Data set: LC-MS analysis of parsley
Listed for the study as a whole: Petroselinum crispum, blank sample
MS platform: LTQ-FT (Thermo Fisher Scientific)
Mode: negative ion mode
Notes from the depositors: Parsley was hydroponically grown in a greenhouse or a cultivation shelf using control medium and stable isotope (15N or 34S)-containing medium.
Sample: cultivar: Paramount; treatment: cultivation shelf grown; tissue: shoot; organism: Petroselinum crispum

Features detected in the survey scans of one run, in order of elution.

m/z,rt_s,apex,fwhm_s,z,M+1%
565.251,2433,2.7e4,25,1,26
681.202,2433,2.2e4,24,-,-
819.351,2435,1.2e5,15,1,33
713.288,2435,9.3e4,19,1,34
739.304,2435,8.7e4,19,1,33
491.050,2435,8.0e4,17,1,22
338.088,2435,5.4e4,31,-,-
849.304,2435,5.1e4,15,1,35
451.182,2435,3.8e4,20,-,-
589.214,2435,2.5e4,24,1,46
647.219,2438,4.2e4,15,1,31
437.203,2438,3.7e4,15,1,18
909.326,2438,2.5e4,17,1,41
614.156,2438,2.4e4,21,-,-
631.261,2440,5.5e4,17,1,32
869.366,2440,5.4e4,13,1,41
589.177,2444,1.2e5,25,1,27
873.304,2444,5.3e4,25,1,42
417.177,2444,4.0e4,19,1,21
757.256,2444,3.8e4,27,1,43
613.214,2444,3.2e4,11,1,20
623.198,2444,2.9e4,23,-,-
959.341,2444,2.4e4,12,1,47
419.192,2446,2.7e4,21,-,-
833.344,2448,5.4e4,11,1,44
963.408,2448,5.2e4,12,1,46
807.329,2448,4.7e4,12,1,42
865.335,2448,3.9e4,20,1,36
741.261,2448,3.8e4,12,1,40
478.157,2448,2.7e4,14,-,-
325.093,2448,2.7e4,22,-,-
393.177,2448,2.6e4,20,-,-
485.224,2448,2.2e4,16,-,-
614.161,2448,2.2e4,5,-,-
549.183,2449,2.5e4,14,1,29
754.256,2449,2.4e4,12,1,39
561.219,2453,4.1e4,13,1,35
753.261,2453,3.8e4,11,1,18
927.314,2453,3.3e4,13,1,38
643.224,2454,6.2e4,15,1,28
855.351,2456,1.0e5,14,1,41
607.261,2456,6.1e4,16,1,30
453.234,2457,9.7e4,20,1,25
516.230,2457,2.5e4,31,-,-
581.188,2457,2.2e4,26,1,46
791.335,2459,3.7e4,25,-,-
614.180,2459,2.6e4,16,-,-
690.952,2459,2.2e4,17,-,-
461.203,2460,7.1e4,17,1,24
965.388,2460,4.7e4,18,1,43
799.304,2460,4.6e4,15,1,30
769.350,2460,2.9e4,13,1,34
903.410,2460,2.7e4,12,1,38
631.188,2460,2.6e4,29,1,34
973.357,2462,6.4e4,14,1,56
761.266,2462,2.8e4,22,1,53
525.219,2462,2.5e4,22,1,40
951.334,2464,1.0e5,14,1,46
777.282,2464,3.6e4,15,1,45
475.172,2464,3.1e4,15,-,-
833.309,2464,2.3e4,28,1,44
513.162,2466,7.0e4,18,1,22
345.155,2466,5.5e4,14,1,16
863.320,2466,4.5e4,12,1,45
853.299,2466,4.2e4,12,1,45
811.288,2466,3.0e4,14,1,32
469.135,2468,8.3e4,17,1,22
683.255,2468,7.8e4,16,1,37
857.309,2468,7.7e4,14,1,48
759.272,2468,3.6e4,12,1,37
614.168,2468,2.7e4,17,-,-
737.324,2468,2.4e4,16,1,43
423.130,2468,2.3e4,17,-,-
408.151,2468,2.3e4,19,-,-
413.109,2469,8.5e4,23,1,22
337.093,2469,7.6e4,27,1,19
717.261,2469,3.6e4,14,1,41
879.407,2469,3.6e4,10,1,32
369.119,2469,3.4e4,27,-,-
833.366,2469,3.4e4,12,1,33
473.130,2469,2.2e4,23,-,-
629.209,2471,6.8e4,19,1,27
731.277,2473,2.7e4,12,1,43
777.319,2473,2.3e4,14,-,-
552.757,2473,2.2e4,29,-,-
371.098,2474,1.1e5,20,1,12
393.177,2476,7.3e4,12,1,19
504.151,2476,3.9e4,31,-,-
825.340,2476,3.6e4,12,1,38
565.250,2476,3.2e4,26,1,32
765.282,2476,2.9e4,12,1,39
577.250,2476,2.7e4,16,1,29
365.051,2476,2.5e4,16,-,-
785.251,2478,3.0e4,21,1,32
523.219,2480,1.1e5,15,1,34
391.197,2480,2.2e4,15,-,-
491.177,2482,6.2e4,15,1,21
551.235,2482,4.4e4,13,1,23
471.208,2482,2.8e4,14,1,25
681.167,2482,2.4e4,19,1,29
431.192,2484,2.7e4,18,-,-
679.151,2486,5.9e4,16,1,29
375.166,2486,4.5e4,20,-,-
463.219,2489,5.6e4,14,1,18
609.146,2489,4.9e4,14,1,33
593.209,2489,4.4e4,18,1,26
439.219,2489,3.7e4,26,-,-
795.329,2489,2.6e4,12,1,35
583.224,2489,2.6e4,25,1,30
757.277,2491,5.8e4,10,1,33
546.129,2491,3.9e4,12,1,18
607.261,2491,3.0e4,12,1,30
377.182,2492,9.2e4,14,1,19
433.208,2492,3.9e4,16,1,27
381.192,2492,3.5e4,18,1,21
465.234,2492,2.3e4,25,-,-
765.319,2494,1.1e5,11,1,34
1037.373,2494,3.2e4,11,1,51
657.276,2496,1.0e5,13,1,37
493.193,2496,7.4e4,14,1,27
707.293,2496,6.7e4,11,1,38
629.192,2496,3.4e4,13,1,36
561.147,2496,2.5e4,23,-,-
1089.385,2496,2.3e4,11,1,51
713.303,2498,6.7e4,11,1,30
641.304,2498,3.0e4,15,1,40
691.153,2500,1.2e5,15,1,26
705.262,2500,9.4e4,13,1,37
877.336,2500,3.7e4,13,1,46
423.130,2500,2.9e4,15,-,-
887.248,2500,2.4e4,22,-,-
690.913,2501,3.6e4,7,-,-
704.106,2501,3.4e4,26,-,-
689.150,2501,2.9e4,28,-,-
459.188,2501,2.5e4,13,-,-
545.225,2501,2.3e4,25,-,-
1031.216,2503,3.1e4,24,-,-
651.250,2503,2.9e4,20,1,45
823.326,2503,2.9e4,15,1,54
651.245,2503,2.5e4,29,1,51
325.084,2503,2.3e4,11,-,-
671.256,2503,2.2e4,44,-,-
650.998,2503,2.1e4,20,-,-
614.174,2505,4.3e4,5,-,-
675.152,2505,4.1e4,26,-,-
871.326,2505,3.8e4,20,1,50
552.757,2505,3.5e4,7,-,-
749.210,2505,3.3e4,16,-,-
388.089,2505,2.9e4,24,-,-
777.321,2505,2.7e4,18,-,-
849.277,2505,2.2e4,13,-,-
827.264,2507,6.8e4,20,1,40
519.215,2507,6.4e4,42,-,-
739.211,2507,4.4e4,20,1,43
748.649,2507,3.8e4,46,-,-
673.176,2507,3.4e4,24,-,-
652.217,2507,2.9e4,18,-,-
800.272,2507,2.8e4,18,-,-
941.389,2507,2.7e4,9,-,-
871.420,2507,2.7e4,14,1,54
651.233,2507,2.6e4,20,1,40
849.379,2507,2.6e4,16,1,54
841.316,2507,2.4e4,15,1,43
796.289,2507,2.2e4,11,-,-
717.262,2509,4.0e4,22,-,-
507.173,2509,2.9e4,29,-,-
473.167,2509,2.7e4,16,-,-
846.351,2509,2.6e4,14,-,-
651.144,2509,2.5e4,18,1,36
420.196,2509,2.3e4,20,-,-
789.636,2509,2.2e4,15,-,-
651.212,2510,8.0e4,20,1,22
130.241,2510,6.1e4,20,-,-
962.255,2510,5.4e4,39,-,-
652.181,2510,4.9e4,22,1,43
1120.625,2510,4.8e4,33,-,-
1124.128,2510,4.5e4,39,-,-
1127.654,2510,3.9e4,33,-,-
1122.374,2510,3.3e4,42,-,-
518.466,2510,3.3e4,41,-,-
552.741,2510,3.2e4,20,-,-
857.274,2510,3.1e4,22,1,48
1125.889,2510,2.7e4,39,-,-
839.170,2510,2.7e4,33,-,-
520.719,2510,2.4e4,37,-,-
943.383,2510,2.3e4,14,-,-
501.162,2510,2.2e4,22,-,-
799.269,2512,8.4e4,20,-,-
517.720,2512,6.2e4,37,-,-
562.076,2512,5.2e4,39,-,-
373.187,2512,4.5e4,20,-,-
977.297,2512,4.1e4,22,1,65
835.363,2512,4.1e4,15,1,43
673.226,2512,4.0e4,39,-,-
325.098,2512,3.6e4,22,-,-
1015.370,2512,3.3e4,14,1,58
846.081,2512,2.9e4,41,-,-
613.696,2512,2.7e4,33,-,-
1007.364,2512,2.4e4,15,-,-
518.093,2512,2.2e4,34,-,-
667.189,2514,1.2e5,17,1,31
417.177,2514,1.1e5,22,1,20
589.178,2514,9.8e4,22,1,32
893.311,2514,7.6e4,16,1,40
845.348,2514,7.3e4,11,-,-
861.284,2514,7.2e4,20,1,47
757.257,2514,4.4e4,32,1,41
614.158,2514,3.5e4,31,-,-
1069.381,2514,3.1e4,16,1,80
1105.452,2514,2.8e4,24,-,-
610.570,2514,2.8e4,46,-,-
651.228,2514,2.7e4,22,-,-
652.166,2514,2.5e4,20,-,-
1354.022,2514,2.3e4,29,-,-
671.967,2514,2.2e4,31,-,-
769.221,2516,1.0e5,20,1,36
614.152,2516,4.6e4,19,-,-
690.923,2516,3.9e4,20,-,-
841.243,2516,3.9e4,15,1,54
459.115,2516,2.9e4,28,-,-
613.215,2516,2.8e4,22,-,-
861.212,2516,2.4e4,15,1,45
419.193,2518,9.6e4,22,-,-
923.321,2518,6.5e4,17,1,60
837.342,2518,4.4e4,29,1,45
1035.266,2518,3.3e4,17,1,56
471.209,2518,3.0e4,13,-,-
755.278,2518,2.9e4,15,1,41
731.278,2518,2.8e4,20,-,-
889.373,2518,2.6e4,21,-,-
441.198,2520,3.9e4,20,-,-
614.165,2520,3.4e4,33,-,-
690.935,2520,3.3e4,36,-,-
552.750,2520,3.0e4,22,-,-
1009.286,2520,3.0e4,13,1,51
427.198,2520,2.8e4,24,-,-
883.288,2521,1.1e5,14,1,41
471.188,2521,6.3e4,19,1,21
719.277,2521,5.9e4,15,1,43
829.278,2521,4.8e4,13,1,32
473.203,2521,4.6e4,17,1,26
581.188,2521,3.3e4,14,-,-
500.178,2523,1.2e5,13,1,20
367.103,2523,8.9e4,28,1,20
823.194,2523,6.3e4,11,1,43
859.361,2523,3.8e4,12,1,42
866.273,2523,3.3e4,12,1,57
933.231,2523,2.8e4,13,1,46
667.224,2523,2.3e4,19,1,33
643.224,2525,7.4e4,17,1,28
579.266,2525,6.2e4,11,1,23
791.335,2525,4.7e4,15,1,37
454.172,2525,3.6e4,13,-,-
783.235,2527,4.6e4,15,1,35
439.182,2527,3.6e4,13,-,-
749.194,2527,3.3e4,19,1,39
767.278,2527,2.3e4,11,1,53
607.131,2529,7.8e4,15,1,31
557.188,2529,6.4e4,16,1,23
593.209,2529,5.3e4,21,-,-
655.261,2529,3.2e4,22,-,-
547.167,2529,2.2e4,16,-,-
337.093,2531,8.6e4,23,-,-
935.246,2531,6.4e4,14,1,42
499.219,2531,4.7e4,14,1,30
709.235,2531,2.7e4,16,1,40
519.172,2533,5.1e4,17,1,22
387.130,2533,4.0e4,16,-,-
841.205,2533,3.9e4,14,1,40
583.225,2533,3.8e4,49,-,-
833.345,2533,3.0e4,21,1,62
675.193,2533,2.8e4,16,1,29
463.219,2533,2.3e4,19,-,-
715.246,2533,2.2e4,21,1,35
341.124,2533,2.2e4,14,-,-
759.293,2534,5.5e4,12,1,34
441.177,2534,5.4e4,16,1,20
829.350,2534,4.6e4,16,1,46
841.350,2534,3.1e4,10,1,51
981.289,2534,2.9e4,12,1,55
375.166,2536,8.3e4,15,1,23
1021.248,2536,4.7e4,15,1,50
345.155,2536,4.2e4,17,1,22
947.246,2536,2.9e4,12,1,48
875.392,2536,2.7e4,12,1,51
503.250,2538,4.7e4,13,-,-
915.351,2538,4.0e4,15,1,48
897.231,2539,3.0e4,13,1,45
593.281,2541,9.0e4,18,1,29
545.151,2541,7.2e4,22,1,28
695.219,2541,3.1e4,22,1,35
631.261,2543,2.9e4,15,1,26
873.303,2544,6.8e4,17,1,45
877.335,2544,3.7e4,10,1,37
613.214,2546,6.6e4,17,1,31
651.267,2546,6.3e4,20,1,38
451.182,2546,5.5e4,17,1,21
465.234,2546,4.9e4,13,1,23
771.199,2546,3.1e4,15,1,46
725.193,2548,3.4e4,24,1,37
973.451,2548,2.5e4,13,1,49
453.234,2548,2.4e4,17,-,-
461.203,2549,1.1e5,26,-,-
1039.295,2549,4.5e4,12,1,47
629.245,2549,3.9e4,15,1,27
524.199,2549,3.3e4,22,1,28
1013.482,2549,2.4e4,12,1,46
497.224,2549,2.3e4,40,1,33
1009.450,2551,5.7e4,13,1,46
507.200,2551,2.7e4,31,1,26
543.172,2553,4.8e4,13,1,27
817.313,2553,3.1e4,21,1,41
532.197,2553,2.6e4,12,-,-
591.266,2554,3.3e4,53,-,-
847.325,2554,2.4e4,21,1,61
462.206,2554,2.2e4,29,-,-
1069.306,2560,2.3e4,13,1,59
377.182,2560,2.2e4,18,-,-
385.114,2561,7.9e4,21,1,17
855.387,2561,2.8e4,23,1,52
1051.390,2563,1.1e5,13,1,46
975.300,2563,4.3e4,13,1,40
945.288,2563,3.7e4,9,1,51
1177.385,2563,3.4e4,13,1,51
463.182,2565,4.2e4,15,-,-
441.198,2565,3.2e4,15,1,24
1169.324,2565,2.9e4,11,1,53
931.346,2565,2.3e4,13,1,43
579.136,2567,1.2e5,15,1,26
545.188,2567,6.6e4,22,1,30
459.151,2567,6.3e4,15,1,19
625.141,2567,4.3e4,15,1,35
614.167,2567,2.4e4,24,-,-
690.935,2567,2.2e4,13,-,-
1059.323,2569,9.4e4,17,1,63
983.363,2569,8.8e4,15,1,44
383.135,2569,4.3e4,18,1,23
1003.332,2569,3.7e4,13,1,47
433.208,2569,3.3e4,18,1,25
614.179,2569,3.1e4,22,-,-
1159.373,2569,2.8e4,11,-,-
690.951,2569,2.7e4,15,-,-
863.320,2569,2.4e4,18,1,53
552.763,2569,2.4e4,22,-,-
1082.411,2571,5.9e4,13,1,58
393.177,2571,5.0e4,25,1,16
1093.436,2571,4.6e4,13,1,56
761.252,2571,4.6e4,17,1,41
1254.429,2571,3.3e4,22,1,83
341.124,2571,3.1e4,20,1,17
1021.342,2571,2.5e4,15,1,50
349.187,2572,3.0e4,20,-,-
335.171,2572,2.5e4,18,-,-
913.373,2574,7.3e4,13,1,46
395.192,2574,4.1e4,24,-,-
355.086,2574,3.9e4,26,-,-
443.192,2574,3.6e4,15,-,-
475.219,2574,3.1e4,24,-,-
1085.389,2576,1.2e5,11,1,65
859.419,2576,8.2e4,34,1,44
641.266,2576,2.6e4,41,1,42
485.224,2578,5.8e4,16,1,21
989.331,2578,5.5e4,15,1,42
565.180,2578,2.5e4,13,-,-
582.183,2578,2.3e4,16,1,30
499.219,2580,4.1e4,18,1,25
453.198,2580,2.4e4,22,-,-
601.178,2580,2.3e4,20,-,-
619.188,2582,3.5e4,17,1,26
521.188,2582,2.7e4,15,-,-
939.279,2582,2.6e4,22,1,36
1158.369,2583,5.3e4,11,-,-
475.128,2583,2.2e4,19,-,-
521.203,2585,4.6e4,15,1,27
822.246,2585,2.2e4,11,1,40
751.220,2585,2.2e4,11,-,-
857.403,2587,6.7e4,32,1,41
688.726,2587,3.7e4,11,-,-
1106.410,2587,3.6e4,12,1,57
977.259,2587,3.6e4,15,1,50
693.233,2587,2.9e4,15,1,37
641.303,2589,5.1e4,14,1,26
583.224,2589,3.1e4,24,1,28
651.267,2591,4.7e4,21,1,36
771.402,2591,2.7e4,12,1,54
557.188,2591,2.6e4,18,-,-
763.283,2591,2.5e4,36,1,50
419.192,2593,4.0e4,20,-,-
379.197,2593,2.5e4,16,-,-
647.219,2597,7.1e4,17,1,28
567.266,2597,2.8e4,15,1,41
441.198,2599,3.0e4,13,1,17
415.161,2601,8.1e4,21,1,18
417.177,2601,7.5e4,29,-,-
395.192,2601,5.8e4,43,1,19
685.271,2601,4.4e4,28,1,34
461.239,2601,2.9e4,15,1,22
923.304,2601,2.7e4,19,1,46
495.208,2601,2.1e4,17,-,-
519.172,2604,7.8e4,17,1,22
